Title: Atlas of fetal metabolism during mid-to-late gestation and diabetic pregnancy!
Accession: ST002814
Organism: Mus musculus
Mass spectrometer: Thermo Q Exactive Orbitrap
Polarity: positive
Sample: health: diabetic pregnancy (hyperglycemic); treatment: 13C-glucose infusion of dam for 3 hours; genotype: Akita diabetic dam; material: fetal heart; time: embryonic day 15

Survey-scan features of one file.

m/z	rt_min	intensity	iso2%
212.0734	9.74	3.0e4	-
212.1154	9.74	2.8e4	-
719.0914	9.74	2.8e4	-
643.9274	9.74	2.7e4	-
567.9700	9.74	2.6e4	-
348.0704	9.74	2.5e4	-
206.1525	9.74	2.4e4	-
545.9565	9.74	2.1e4	-
741.9050	9.74	2.1e4	-
647.9362	9.74	2.0e4	-
649.9395	9.74	1.7e4	-
531.9706	9.74	1.6e4	-
426.9914	9.74	1.6e4	-
747.9098	9.74	1.5e4	-
141.1136	9.74	1.5e4	-
214.9712	9.74	1.3e4	-
665.9089	9.74	1.2e4	-
741.0712	9.74	1.0e4	-
246.9854	9.74	9.4e3	-
421.3219	9.74	8.6e3	-
225.1234	9.74	8.5e3	-
290.0725	9.74	7.9e3	-
150.0763	9.74	6.1e3	-
364.0653	9.79	1.6e5	-
100.1127	9.79	1.5e5	-
427.0954	9.79	7.8e4	-
319.1137	9.79	7.6e4	-
538.0838	9.79	6.2e4	-
586.9769	9.79	4.7e4	-
546.9995	9.79	2.5e4	-
709.7920	9.79	2.3e4	-
386.0472	9.79	1.9e4	-
530.9721	9.79	1.9e4	-
321.0582	9.79	1.9e4	-
621.5700	9.79	1.8e4	-
212.1394	9.79	1.8e4	-
567.9316	9.79	1.2e4	-
589.9517	9.79	1.2e4	-
152.0567	9.79	9.0e3	-
297.0388	9.79	7.4e3	-
